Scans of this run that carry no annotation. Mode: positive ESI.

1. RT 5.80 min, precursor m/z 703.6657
437.384 [100.0]
438.385 [28.7]
124.133 [13.7]
442.015 [12.5]
133.158 [11.6]
349.298 [10.0]
453.358 [9.3]
409.206 [9.1]
526.791 [8.9]
452.806 [8.7]
495.545 [8.7]
239.223 [8.4]
560.335 [8.4]
135.168 [8.2]
617.550 [8.2]
163.127 [7.7]
568.976 [7.7]
700.653 [7.7]
201.049 [7.5]
291.244 [7.5]
584.964 [7.5]
625.375 [7.5]

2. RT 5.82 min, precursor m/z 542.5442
437.382 [100.0]
438.382 [87.6]
451.168 [47.3]
427.876 [45.0]
484.236 [44.2]
398.018 [38.8]
407.421 [38.0]
480.712 [38.0]
521.596 [35.7]
203.152 [33.3]
127.123 [32.6]
128.159 [32.6]
136.982 [32.6]
472.763 [32.6]
101.109 [29.5]
109.111 [29.5]
148.118 [28.7]
173.161 [28.7]
444.471 [28.7]
444.307 [27.9]
464.001 [27.9]
291.278 [26.4]

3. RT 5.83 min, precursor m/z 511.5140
509.491 [100.0]
157.167 [70.0]
151.181 [50.0]
172.190 [42.3]
229.293 [41.5]
135.173 [40.8]
197.201 [36.2]
239.283 [36.2]
356.995 [36.2]
93.108 [35.4]
173.221 [35.4]
173.171 [34.6]
131.136 [33.8]
466.530 [33.8]
210.113 [33.1]
455.406 [33.1]
134.159 [32.3]
175.228 [32.3]
187.220 [32.3]
230.287 [32.3]
117.118 [31.5]
119.135 [31.5]

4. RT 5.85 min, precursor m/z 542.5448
437.381 [100.0]
318.066 [53.3]
290.175 [52.4]
294.777 [49.5]
384.112 [48.6]
207.100 [47.6]
96.126 [44.8]
357.007 [44.8]
358.038 [44.8]
386.992 [44.8]
321.205 [43.8]
325.303 [42.8]
126.155 [40.9]
191.226 [40.9]
356.090 [40.9]
265.941 [40.0]
340.269 [40.0]
373.405 [39.0]
499.505 [39.0]
263.173 [37.1]
317.307 [35.2]
396.055 [35.2]

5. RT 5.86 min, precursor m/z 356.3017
156.101 [100.0]
275.237 [93.3]
313.284 [67.2]
183.114 [60.0]
228.156 [59.4]
293.178 [55.0]
275.733 [54.4]
147.093 [50.0]
185.164 [50.0]
277.262 [48.9]
194.178 [47.2]
203.185 [42.8]
131.052 [40.0]
311.197 [37.8]
211.138 [37.2]
197.142 [36.7]
145.163 [33.9]
196.187 [32.8]
233.116 [32.8]
237.159 [32.8]
130.082 [32.2]
136.179 [31.7]

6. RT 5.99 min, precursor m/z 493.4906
437.376 [100.0]
250.289 [77.9]
354.203 [43.5]
165.200 [42.7]
263.244 [39.7]
278.187 [38.2]
261.223 [37.4]
135.133 [35.9]
127.089 [35.1]
293.954 [35.1]
152.150 [33.6]
155.134 [33.6]
355.193 [33.6]
188.109 [32.1]
321.308 [32.1]
184.153 [31.3]
264.233 [30.5]
289.084 [30.5]
431.400 [30.5]
491.561 [29.8]
157.080 [29.0]
157.165 [29.0]

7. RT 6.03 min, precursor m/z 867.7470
453.362 [100.0]
454.366 [20.1]
455.365 [11.3]

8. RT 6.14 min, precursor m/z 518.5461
184.151 [100.0]
186.160 [31.5]
404.741 [31.1]
253.214 [28.6]
500.513 [27.7]
289.254 [26.2]
256.200 [25.7]
277.758 [25.2]
371.714 [24.8]
109.147 [24.3]
293.150 [24.3]
125.137 [23.3]
210.110 [23.3]
312.211 [23.3]
345.347 [23.3]
466.242 [22.3]
501.531 [22.3]
133.165 [21.4]
263.228 [20.9]
317.225 [20.9]
401.456 [20.9]
505.489 [20.9]

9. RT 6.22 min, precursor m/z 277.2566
156.101 [100.0]
209.104 [59.8]
227.027 [50.0]
185.040 [48.2]
140.081 [47.3]
204.004 [46.4]
119.063 [43.8]
153.053 [43.8]
213.008 [42.8]
233.211 [42.0]
199.008 [41.1]
232.039 [41.1]
233.126 [39.3]
130.127 [38.4]
133.118 [38.4]
237.044 [38.4]
235.058 [37.5]
275.277 [36.6]
154.113 [35.7]
201.117 [35.7]
224.229 [35.7]
232.079 [35.7]

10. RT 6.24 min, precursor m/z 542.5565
184.151 [100.0]
542.557 [13.5]
185.157 [11.2]
482.439 [7.4]
524.533 [7.0]
117.123 [6.4]
344.767 [6.4]
403.485 [6.3]
125.050 [6.0]
382.164 [5.7]
354.241 [5.3]
389.424 [5.3]
419.428 [5.2]
186.149 [5.1]
254.228 [5.1]
265.260 [5.1]
355.182 [5.1]
443.447 [5.1]
276.245 [5.0]
423.908 [5.0]
442.856 [5.0]
524.522 [5.0]

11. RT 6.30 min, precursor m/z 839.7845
839.788 [100.0]
745.081 [26.5]
698.982 [26.0]
511.535 [24.9]
711.542 [23.8]
555.145 [23.2]
719.347 [22.2]
163.137 [21.6]
405.879 [21.1]
609.597 [21.1]
522.947 [20.5]
497.403 [19.5]
610.069 [19.5]
537.527 [18.9]
563.633 [18.4]
333.288 [17.8]
687.969 [17.8]
771.405 [17.8]
437.365 [17.3]
521.132 [16.2]
511.310 [15.7]
607.466 [15.7]

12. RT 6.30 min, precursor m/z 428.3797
428.379 [100.0]
288.279 [30.3]
188.068 [28.6]
314.314 [28.6]
367.074 [28.1]
366.201 [27.6]
396.383 [27.6]
338.304 [27.0]
402.091 [27.0]
277.254 [26.0]
236.227 [25.4]
133.073 [24.9]
136.140 [24.3]
348.818 [23.8]
315.322 [22.7]
281.213 [22.2]
336.201 [22.2]
347.819 [22.2]
171.877 [21.6]
305.296 [21.6]
121.087 [21.1]
269.321 [21.1]

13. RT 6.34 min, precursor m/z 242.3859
109.144 [100.0]
216.180 [56.1]
115.111 [54.9]
109.057 [52.7]
125.044 [51.7]
176.958 [50.5]
145.067 [47.2]
101.992 [41.7]
173.124 [40.6]
178.054 [39.6]
198.141 [39.6]
143.134 [38.5]
156.126 [36.3]
184.185 [36.3]
147.185 [35.2]
100.995 [34.1]
161.200 [31.9]
133.121 [29.7]
218.922 [29.7]
121.151 [24.2]
200.147 [24.2]
194.161 [23.1]

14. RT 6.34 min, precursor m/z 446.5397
446.545 [100.0]
236.254 [91.8]
304.768 [57.3]
428.511 [51.8]
351.970 [50.9]
178.886 [46.4]
298.188 [46.4]
269.021 [45.5]
289.751 [44.6]
237.256 [40.0]
144.158 [39.1]
325.349 [39.1]
333.281 [37.3]
313.859 [36.4]
351.280 [36.4]
121.148 [33.6]
249.176 [33.6]
430.474 [32.7]
444.273 [32.7]
201.250 [31.8]
248.234 [30.9]
309.288 [30.9]

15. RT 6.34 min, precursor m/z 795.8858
795.888 [100.0]
538.164 [49.1]
365.245 [47.3]
295.307 [46.4]
454.378 [45.5]
625.560 [44.6]
628.525 [40.9]
659.426 [40.9]
404.477 [39.1]
645.020 [39.1]
277.175 [37.3]
289.281 [37.3]
702.496 [37.3]
681.443 [36.4]
119.137 [33.6]
351.280 [32.7]
512.517 [32.7]
589.078 [31.8]
650.308 [31.8]
339.190 [30.9]
385.435 [30.9]
549.182 [30.9]

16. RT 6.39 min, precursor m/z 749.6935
749.692 [100.0]
486.999 [26.5]
478.550 [22.2]
147.045 [21.7]
392.332 [21.3]
451.407 [20.9]
566.463 [20.9]
584.045 [20.4]
335.363 [20.0]
570.668 [20.0]
359.316 [19.6]
223.196 [17.8]
493.151 [17.8]
283.028 [17.4]
731.742 [16.5]
349.424 [16.1]
413.287 [16.1]
437.386 [16.1]
335.283 [15.6]
351.302 [15.2]
502.058 [14.8]
584.632 [14.8]

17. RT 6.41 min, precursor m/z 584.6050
525.504 [100.0]
481.466 [36.0]
396.819 [32.5]
526.513 [30.1]
407.722 [27.6]
390.206 [26.1]
375.168 [25.1]
555.478 [25.1]
260.220 [24.1]
482.372 [24.1]
546.615 [23.6]
279.147 [23.2]
210.248 [22.7]
357.361 [22.7]
305.147 [22.2]
527.501 [22.2]
559.304 [22.2]
123.093 [21.7]
136.140 [21.7]
174.192 [21.7]
262.167 [21.7]
476.988 [21.7]

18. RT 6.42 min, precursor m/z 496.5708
184.149 [100.0]
496.571 [35.9]
236.250 [19.0]
107.141 [10.9]
460.697 [10.7]
463.491 [9.8]
131.062 [9.6]
172.042 [9.2]
166.134 [9.1]
162.187 [8.7]
237.249 [8.7]
363.828 [8.7]
428.325 [8.7]
287.752 [8.5]
293.750 [8.5]
184.178 [8.3]
279.008 [8.3]
187.230 [8.2]
283.239 [8.2]
119.133 [8.0]
93.110 [7.8]
191.188 [7.8]

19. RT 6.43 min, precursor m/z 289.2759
191.100 [100.0]
133.143 [89.8]
163.017 [78.4]
249.293 [71.6]
193.043 [64.8]
273.222 [61.4]
197.221 [60.2]
132.133 [59.1]
155.011 [59.1]
157.097 [55.7]
187.180 [55.7]
203.995 [55.7]
163.083 [54.5]
233.056 [54.5]
202.038 [53.4]
233.257 [53.4]
95.112 [52.3]
136.985 [52.3]
123.133 [51.1]
170.164 [51.1]
135.034 [50.0]
144.167 [50.0]

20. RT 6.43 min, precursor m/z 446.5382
236.251 [100.0]
428.516 [31.1]
446.538 [26.1]
251.266 [22.6]
338.337 [21.9]
363.255 [20.8]
238.266 [19.8]
260.076 [19.4]
247.087 [17.7]
376.056 [17.0]
429.438 [17.0]
241.259 [16.3]
311.192 [15.9]
237.248 [15.2]
285.764 [15.2]
306.194 [15.2]
95.128 [14.8]
123.164 [14.8]
331.130 [14.8]
265.072 [14.5]
302.749 [14.5]
338.168 [14.5]

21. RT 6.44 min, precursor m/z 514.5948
514.594 [100.0]
512.582 [23.1]
184.158 [22.4]
411.347 [20.9]
149.197 [19.4]
200.192 [19.4]
253.296 [19.0]
325.317 [19.0]
477.984 [17.9]
135.140 [17.5]
241.024 [17.5]
471.141 [17.5]
173.203 [17.2]
187.220 [16.8]
496.463 [16.8]
177.203 [16.4]
170.211 [15.7]
440.439 [15.7]
192.249 [15.3]
327.975 [15.3]
333.408 [15.3]
364.371 [15.3]

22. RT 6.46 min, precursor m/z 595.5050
595.505 [100.0]
283.098 [42.8]
295.328 [29.7]
281.069 [28.6]
284.148 [28.6]
295.291 [28.6]
265.073 [28.0]
164.189 [27.5]
225.100 [27.5]
564.026 [27.5]
271.337 [26.4]
206.179 [25.8]
383.371 [25.8]
531.012 [25.8]
375.257 [25.3]
507.447 [25.3]
250.226 [24.7]
293.228 [24.7]
472.953 [24.7]
429.438 [24.2]
505.475 [24.2]
525.508 [23.6]

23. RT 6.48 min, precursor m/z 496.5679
184.149 [100.0]
236.249 [92.5]
496.575 [35.4]
144.162 [20.3]
237.250 [19.5]
185.156 [15.1]
478.559 [14.9]
100.089 [12.8]
295.000 [12.8]
99.028 [12.5]
218.213 [11.5]
299.337 [11.1]
133.144 [10.5]
159.180 [10.3]
412.280 [10.3]
101.067 [10.0]
233.272 [9.6]
320.160 [9.4]
332.322 [9.4]
109.143 [9.2]
165.162 [9.2]
230.284 [9.2]

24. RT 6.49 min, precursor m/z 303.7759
240.198 [100.0]
184.152 [80.7]
260.207 [67.0]
237.079 [63.6]
116.087 [60.2]
54.024 [59.1]
303.775 [59.1]
159.185 [58.0]
180.126 [58.0]
115.034 [56.8]
115.126 [56.8]
237.183 [56.8]
199.059 [54.5]
247.235 [54.5]
181.030 [53.4]
229.979 [53.4]
149.130 [51.1]
181.100 [50.0]
187.109 [50.0]
281.136 [50.0]
187.229 [48.9]
235.194 [48.9]

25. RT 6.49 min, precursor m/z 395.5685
279.719 [100.0]
133.119 [96.3]
135.171 [94.4]
296.321 [94.4]
177.040 [92.6]
228.145 [90.7]
293.238 [90.7]
277.215 [88.9]
123.132 [87.1]
366.837 [87.1]
373.289 [87.1]
391.170 [87.1]
133.158 [85.2]
139.100 [83.3]
202.035 [83.3]
235.271 [81.5]
146.090 [79.6]
222.210 [77.8]
312.967 [75.9]
313.351 [75.9]
342.188 [75.9]
205.094 [74.1]

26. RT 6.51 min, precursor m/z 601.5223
601.520 [100.0]
275.166 [43.6]
599.552 [27.7]
553.502 [27.1]
336.333 [22.9]
97.902 [17.8]
278.226 [17.5]
317.317 [17.2]
194.198 [16.9]
356.335 [16.6]
131.061 [15.9]
537.533 [15.6]
123.093 [15.3]
289.287 [15.3]
336.366 [15.0]
347.316 [15.0]
215.116 [14.6]
333.392 [14.6]
378.426 [14.6]
147.040 [14.3]
159.067 [14.3]
335.325 [14.3]

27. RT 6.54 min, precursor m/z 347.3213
289.277 [100.0]
233.191 [44.4]
228.148 [16.9]
266.257 [15.0]
121.111 [14.4]
203.223 [14.4]
194.235 [14.1]
273.282 [14.1]
231.179 [13.6]
285.266 [13.6]
315.133 [13.6]
211.150 [13.3]
339.300 [13.3]
127.163 [13.0]
335.159 [12.7]
291.298 [12.4]
119.135 [12.1]
133.155 [12.1]
151.140 [12.1]
285.202 [12.1]
147.182 [11.9]
257.310 [11.9]

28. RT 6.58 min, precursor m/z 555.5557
289.276 [100.0]
245.092 [89.9]
417.734 [73.4]
483.168 [70.9]
167.181 [68.4]
389.777 [67.1]
372.186 [65.8]
553.585 [65.8]
161.104 [64.6]
472.248 [64.6]
155.081 [58.3]
235.191 [58.3]
289.013 [58.3]
201.250 [57.0]
391.465 [55.7]
394.404 [55.7]
301.272 [54.4]
111.091 [53.2]
125.113 [53.2]
308.295 [53.2]
429.719 [53.2]
308.323 [51.9]

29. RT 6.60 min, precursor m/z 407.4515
389.432 [100.0]
390.436 [36.4]
278.294 [35.4]
388.456 [34.9]
147.112 [30.2]
250.066 [30.2]
267.765 [30.2]
169.063 [28.7]
123.135 [27.7]
325.360 [27.2]
263.021 [25.6]
133.116 [25.1]
274.006 [25.1]
277.291 [24.6]
388.427 [24.6]
263.270 [23.6]
376.449 [23.6]
280.305 [23.1]
150.944 [22.6]
138.046 [22.0]
390.410 [22.0]
123.093 [21.5]

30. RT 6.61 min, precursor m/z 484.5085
424.417 [100.0]
441.383 [81.6]
423.414 [80.3]
99.028 [77.6]
155.072 [77.6]
265.753 [77.6]
351.194 [71.0]
372.816 [71.0]
95.102 [69.7]
249.135 [68.4]
197.193 [65.8]
238.989 [64.5]
367.264 [64.5]
134.145 [63.1]
354.968 [63.1]
270.194 [60.5]
417.336 [60.5]
465.357 [60.5]
481.476 [60.5]
241.274 [57.9]
123.089 [56.6]
201.012 [56.6]

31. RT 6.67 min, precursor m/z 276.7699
149.086 [100.0]
214.026 [51.5]
244.171 [44.0]
206.013 [41.0]
253.074 [38.8]
113.040 [38.1]
261.783 [37.3]
181.070 [36.6]
262.257 [35.1]
257.265 [34.3]
273.170 [34.3]
139.065 [32.8]
149.936 [32.8]
159.034 [31.3]
235.048 [30.6]
241.110 [29.9]
272.171 [29.1]
230.239 [28.4]
275.256 [27.6]
203.115 [26.9]
217.033 [26.9]
271.196 [26.9]

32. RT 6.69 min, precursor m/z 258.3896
136.989 [100.0]
118.969 [41.1]
163.018 [38.3]
184.147 [29.8]
125.051 [28.6]
118.989 [26.2]
193.185 [23.4]
193.138 [21.4]
217.048 [21.4]
181.035 [20.6]
183.176 [18.1]
213.176 [18.1]
198.069 [17.7]
130.080 [17.3]
152.995 [17.3]
155.007 [16.9]
189.036 [16.9]
135.980 [16.5]
176.028 [16.5]
238.263 [16.5]
139.065 [15.7]
161.069 [15.3]

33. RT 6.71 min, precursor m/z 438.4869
155.075 [100.0]
99.025 [70.4]
184.156 [49.1]
130.864 [46.6]
260.766 [44.1]
284.077 [41.5]
367.017 [41.5]
125.046 [40.7]
154.088 [40.7]
298.765 [39.8]
424.478 [39.8]
278.801 [38.1]
121.151 [37.3]
159.130 [37.3]
249.283 [37.3]
237.201 [36.5]
364.420 [36.5]
389.417 [36.5]
95.126 [34.7]
296.352 [34.7]
389.369 [34.7]
394.460 [34.7]

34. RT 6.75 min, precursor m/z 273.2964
136.986 [100.0]
159.122 [97.9]
221.100 [79.2]
160.201 [52.1]
225.142 [52.1]
95.046 [51.0]
246.156 [51.0]
194.166 [50.0]
199.007 [46.9]
223.092 [46.9]
198.197 [45.8]
217.039 [45.8]
117.032 [44.8]
141.098 [44.8]
226.108 [44.8]
133.158 [43.8]
109.105 [41.7]
224.154 [41.7]
241.115 [41.7]
121.004 [40.6]
131.993 [40.6]
137.997 [39.6]

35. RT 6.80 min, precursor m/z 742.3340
504.568 [100.0]
742.339 [55.9]
483.582 [22.4]
319.366 [17.5]
541.786 [15.1]
289.812 [14.8]
502.067 [13.9]
381.362 [13.6]
505.571 [13.6]
711.512 [13.3]
446.496 [12.4]
491.548 [12.4]
612.526 [11.8]
473.491 [11.5]
512.445 [11.5]
375.411 [11.2]
450.412 [11.2]
505.306 [11.2]
539.024 [11.2]
502.183 [10.9]
565.417 [10.9]
600.536 [10.6]

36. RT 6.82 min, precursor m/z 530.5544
195.082 [100.0]
307.753 [77.4]
188.196 [64.5]
315.851 [59.1]
334.106 [59.1]
456.971 [59.1]
366.860 [58.1]
379.445 [55.9]
437.409 [54.8]
278.784 [50.5]
457.784 [50.5]
269.180 [48.4]
279.250 [48.4]
356.323 [48.4]
436.787 [48.4]
472.491 [48.4]
150.987 [47.3]
257.099 [47.3]
403.273 [47.3]
132.121 [46.2]
184.147 [46.2]
247.309 [46.2]

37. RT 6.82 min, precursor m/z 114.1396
114.141 [100.0]
45.511 [27.1]

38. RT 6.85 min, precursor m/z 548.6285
548.628 [100.0]
184.151 [88.8]
525.449 [37.4]
177.176 [31.8]
247.308 [23.4]
302.264 [23.4]
409.364 [23.4]
320.367 [22.9]
259.215 [22.4]
346.338 [22.4]
461.432 [22.0]
252.144 [21.5]
422.823 [21.5]
144.165 [21.0]
165.167 [21.0]
270.174 [20.6]
431.739 [20.6]
530.598 [20.6]
249.245 [20.1]
387.305 [20.1]
258.219 [19.6]
278.326 [19.6]

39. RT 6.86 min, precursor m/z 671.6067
671.602 [100.0]
283.139 [82.5]
491.486 [74.8]
510.489 [69.9]
342.126 [54.3]
145.077 [50.5]
265.120 [49.5]
205.214 [48.5]
654.584 [48.5]
319.309 [44.7]
611.584 [44.7]
293.264 [43.7]
664.660 [43.7]
115.122 [42.7]
184.148 [42.7]
253.277 [42.7]
266.129 [42.7]
291.339 [42.7]
410.298 [42.7]
221.235 [41.7]
435.461 [41.7]
641.545 [41.7]

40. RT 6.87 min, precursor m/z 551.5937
551.594 [100.0]
184.153 [28.6]
548.637 [20.5]
549.631 [17.5]
152.118 [12.5]
163.170 [9.5]
438.440 [9.5]
532.155 [9.3]
209.133 [9.1]
423.040 [9.1]
205.222 [8.9]
209.182 [8.9]
99.027 [8.7]
248.268 [8.7]
251.235 [8.6]
255.239 [8.6]
515.545 [8.3]
261.216 [8.1]
510.486 [8.1]
531.618 [8.1]
123.100 [8.0]
198.027 [8.0]

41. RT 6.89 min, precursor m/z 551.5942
551.592 [100.0]
549.626 [16.7]
301.268 [11.2]
378.464 [11.1]
548.624 [10.9]
255.204 [10.4]
277.288 [9.9]
340.151 [9.8]
184.154 [8.9]
435.419 [8.9]
236.249 [8.4]
208.084 [8.1]
315.338 [7.9]
396.716 [7.9]
149.157 [7.8]
339.755 [7.6]
107.139 [7.4]
348.748 [7.4]
531.608 [7.4]
98.955 [7.3]
208.006 [7.3]
326.006 [7.1]

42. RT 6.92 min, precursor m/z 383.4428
125.110 [100.0]
137.116 [54.8]
249.287 [53.2]
145.165 [46.3]
107.130 [44.1]
111.089 [38.3]
234.191 [33.5]
185.064 [29.8]
163.182 [29.2]
108.134 [28.2]
231.275 [28.2]
179.220 [27.7]
299.258 [27.1]
195.221 [26.1]
207.249 [25.0]
115.019 [24.5]
227.273 [24.5]
181.205 [23.9]
297.751 [23.9]
164.186 [23.4]
175.228 [23.4]
161.164 [22.9]

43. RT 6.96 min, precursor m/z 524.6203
236.251 [100.0]
524.617 [90.0]
506.613 [35.9]
91.020 [13.2]
235.894 [12.7]
350.191 [12.7]
115.130 [12.2]
255.283 [11.7]
447.059 [11.7]
184.147 [11.5]
389.432 [11.5]
310.318 [11.2]
421.404 [11.2]
68.905 [11.0]
521.551 [11.0]
194.208 [10.8]
293.289 [10.8]
415.394 [10.8]
168.047 [10.5]
349.194 [10.5]
465.447 [10.5]
144.160 [10.3]

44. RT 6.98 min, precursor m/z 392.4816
392.479 [100.0]
291.972 [63.3]
184.147 [55.1]
225.211 [52.1]
254.968 [52.1]
364.438 [52.1]
135.136 [51.0]
153.015 [47.9]
111.022 [46.9]
245.981 [45.9]
306.707 [45.9]
359.373 [45.9]
285.310 [42.8]
317.307 [42.8]
280.349 [39.8]
107.122 [38.8]
163.175 [38.8]
199.092 [38.8]
239.189 [38.8]
222.251 [37.7]
67.014 [36.7]
227.039 [35.7]

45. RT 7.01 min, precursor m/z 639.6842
639.688 [100.0]
403.845 [25.7]
328.264 [24.3]
281.326 [22.5]
549.606 [22.5]
113.125 [21.6]
291.298 [21.6]
353.335 [20.2]
265.260 [19.7]
439.337 [19.3]
261.999 [18.8]
289.223 [18.8]
301.265 [18.8]
132.131 [18.3]
181.159 [18.3]
195.233 [18.3]
345.292 [17.9]
486.007 [17.9]
519.471 [17.9]
293.296 [17.4]
375.400 [17.0]
390.473 [17.0]

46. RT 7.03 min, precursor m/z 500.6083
500.604 [100.0]
236.249 [90.2]
237.256 [52.8]
445.466 [43.1]
184.157 [32.8]
185.175 [30.8]
498.597 [29.2]
361.088 [28.2]
486.516 [28.2]
229.231 [27.7]
393.358 [27.2]
93.108 [26.7]
461.462 [26.7]
179.184 [25.6]
287.911 [25.6]
177.186 [25.1]
195.094 [25.1]
306.755 [24.6]
379.332 [23.1]
430.962 [23.1]
399.413 [22.0]
444.164 [22.0]

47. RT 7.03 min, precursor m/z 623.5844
623.579 [100.0]
283.138 [82.3]
443.447 [46.9]
265.200 [35.4]
237.247 [30.9]
417.755 [30.9]
199.118 [30.3]
467.123 [28.6]
335.275 [26.3]
195.091 [25.7]
116.155 [24.6]
223.211 [24.6]
359.350 [24.6]
408.345 [24.6]
342.262 [24.0]
382.459 [24.0]
371.031 [23.4]
389.451 [23.4]
578.665 [23.4]
266.116 [22.9]
269.259 [22.9]
381.463 [22.9]

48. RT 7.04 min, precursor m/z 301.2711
155.014 [100.0]
194.999 [80.8]
136.990 [74.0]
135.101 [72.6]
126.059 [69.8]
147.028 [68.5]
159.044 [63.0]
164.988 [63.0]
224.148 [63.0]
258.253 [63.0]
153.089 [60.3]
131.053 [58.9]
133.103 [58.9]
149.111 [58.9]
233.111 [58.9]
174.129 [57.5]
272.253 [56.2]
92.868 [54.8]
159.064 [53.4]
177.131 [53.4]
189.244 [53.4]
198.125 [53.4]

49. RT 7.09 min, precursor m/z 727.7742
727.769 [100.0]
419.362 [84.7]
325.274 [46.6]
555.783 [45.8]
246.893 [38.9]
597.451 [38.2]
489.361 [36.6]
516.571 [36.6]
618.481 [35.9]
373.309 [35.1]
191.188 [34.4]
205.208 [34.4]
649.000 [33.6]
363.293 [32.8]
545.359 [32.8]
336.366 [32.1]
461.317 [32.1]
490.917 [31.3]
197.195 [30.5]
375.418 [30.5]
566.449 [29.8]
684.533 [29.8]

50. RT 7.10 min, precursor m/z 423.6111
295.322 [100.0]
316.078 [90.3]
108.097 [85.5]
123.133 [85.5]
137.114 [83.9]
182.173 [82.3]
421.472 [74.2]
123.153 [72.6]
288.293 [72.6]
180.220 [70.9]
360.415 [70.9]
181.014 [69.3]
365.306 [69.3]
221.220 [67.7]
347.047 [67.7]
417.259 [66.1]
315.328 [64.5]
393.429 [64.5]
354.308 [62.9]
123.092 [61.3]
305.209 [61.3]
399.300 [61.3]

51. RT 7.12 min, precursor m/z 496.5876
184.149 [100.0]
125.051 [45.5]
236.252 [43.4]
121.151 [40.9]
240.203 [33.8]
397.375 [25.8]
494.501 [25.2]
274.695 [24.7]
406.365 [24.7]
99.024 [24.2]
359.275 [24.2]
478.567 [24.2]
254.254 [23.7]
378.371 [23.7]
401.335 [23.7]
447.548 [23.2]
302.964 [22.7]
360.143 [22.7]
109.113 [22.2]
126.092 [22.2]
136.963 [22.2]
241.203 [22.2]

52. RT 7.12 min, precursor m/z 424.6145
205.174 [100.0]
135.178 [94.5]
109.147 [90.9]
62.887 [83.6]
278.306 [83.6]
149.193 [81.8]
368.731 [81.8]
123.093 [80.0]
333.695 [80.0]
341.390 [80.0]
239.038 [78.2]
345.381 [76.4]
185.105 [74.6]
363.437 [72.7]
235.228 [70.9]
208.187 [69.1]
309.729 [69.1]
385.341 [69.1]
342.008 [67.3]
407.421 [67.3]
126.081 [63.6]
229.126 [63.6]

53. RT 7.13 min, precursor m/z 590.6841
177.186 [100.0]
291.361 [79.6]
102.114 [66.3]
250.299 [56.1]
137.156 [53.1]
408.482 [53.1]
133.140 [51.0]
267.238 [51.0]
453.056 [51.0]
278.280 [50.0]
221.238 [47.9]
374.348 [47.9]
271.150 [46.9]
349.332 [46.9]
438.007 [45.9]
147.042 [44.9]
487.021 [44.9]
165.159 [43.9]
267.192 [43.9]
209.211 [42.8]
393.409 [42.8]
525.491 [42.8]

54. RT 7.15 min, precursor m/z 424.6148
348.257 [100.0]
315.352 [98.3]
383.310 [89.8]
260.252 [86.4]
265.218 [86.4]
279.776 [84.8]
122.044 [83.1]
365.299 [81.3]
95.124 [74.6]
133.153 [74.6]
267.023 [74.6]
140.168 [72.9]
316.342 [72.9]
123.133 [71.2]
263.241 [71.2]
309.344 [71.2]
160.058 [69.5]
378.464 [67.8]
407.441 [66.1]
184.166 [64.4]
401.337 [64.4]
315.271 [62.7]

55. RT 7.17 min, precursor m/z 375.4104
375.410 [100.0]
275.009 [34.6]
257.179 [28.6]
227.165 [27.0]
303.213 [26.5]
311.996 [26.5]
193.039 [24.9]
313.718 [24.3]
149.108 [23.8]
372.328 [23.8]
171.181 [23.2]
178.208 [22.7]
264.088 [22.2]
175.223 [21.6]
199.151 [21.6]
169.192 [21.1]
227.117 [20.0]
305.296 [20.0]
354.185 [20.0]
236.956 [18.4]
247.041 [18.4]
261.008 [18.4]

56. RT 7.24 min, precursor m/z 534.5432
447.473 [100.0]
534.543 [43.8]
532.620 [42.8]
367.355 [40.0]
448.483 [32.4]
531.611 [31.4]
216.157 [27.1]
247.191 [25.7]
155.076 [25.2]
223.077 [25.2]
116.155 [23.8]
226.890 [23.8]
429.459 [23.8]
301.286 [23.3]
412.450 [23.3]
432.989 [23.3]
399.747 [22.9]
421.396 [22.9]
490.652 [22.9]
506.514 [22.4]
225.202 [21.9]
321.347 [21.9]

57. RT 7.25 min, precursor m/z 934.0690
466.528 [100.0]
467.533 [60.8]
468.548 [53.1]
448.514 [13.0]
470.554 [11.6]
425.480 [10.9]
450.532 [10.1]
469.541 [9.8]
186.130 [9.6]
510.563 [9.2]
265.266 [8.0]
467.653 [7.6]
463.444 [7.2]
400.456 [7.1]
852.925 [6.9]
501.438 [6.6]
472.525 [6.3]
835.446 [6.3]
512.548 [6.1]
572.605 [6.1]
467.463 [5.9]
680.508 [5.9]

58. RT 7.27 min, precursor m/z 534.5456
447.481 [100.0]
534.544 [58.3]
223.085 [28.5]
307.355 [27.5]
448.485 [19.7]
404.457 [19.3]
429.451 [19.0]
208.086 [18.6]
350.331 [18.6]
449.512 [18.0]
492.554 [18.0]
388.407 [17.6]
430.449 [17.3]
295.745 [16.3]
347.396 [16.3]
479.534 [16.3]
503.405 [16.3]
241.095 [15.3]
248.303 [15.3]
367.290 [15.3]
222.103 [14.9]
177.067 [14.6]

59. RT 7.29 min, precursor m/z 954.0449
488.519 [100.0]
489.526 [25.1]
445.459 [23.7]
427.439 [15.3]
140.968 [14.7]
880.983 [12.7]
490.530 [12.4]
372.286 [11.6]
448.462 [11.6]
603.499 [11.6]
803.154 [11.6]
161.051 [11.3]
517.436 [11.3]
733.305 [11.3]
379.464 [11.0]
653.638 [11.0]
683.575 [11.0]
303.262 [10.4]
325.370 [10.4]
466.543 [10.1]
490.762 [10.1]
544.467 [10.1]

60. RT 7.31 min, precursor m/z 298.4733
136.990 [100.0]
155.010 [39.7]
259.114 [35.2]
187.003 [34.1]
173.026 [31.8]
179.046 [31.8]
118.968 [26.2]
145.113 [26.2]
151.008 [24.6]
139.063 [23.5]
186.206 [23.5]
182.065 [22.9]
202.987 [22.9]
253.249 [22.9]
184.231 [21.8]
143.144 [21.2]
227.147 [20.1]
214.067 [19.0]
270.224 [19.0]
282.031 [19.0]
215.078 [17.3]
191.014 [16.8]

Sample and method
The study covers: Acropora, Porites
MS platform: maXis
Study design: Coral holobionts on remote reef islands were sampled along transects across the interface with competing algae or other corals. Samples A to E run from coral, through the interaction zone, into the competitor. The study tests how self versus non-self interactions change the coral metabolome.
Setting: Vostok island
Method: maXis qTOF positive mode
Transect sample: C
Material: coral or algae tissue disc
Extract: 70% methanol
Title: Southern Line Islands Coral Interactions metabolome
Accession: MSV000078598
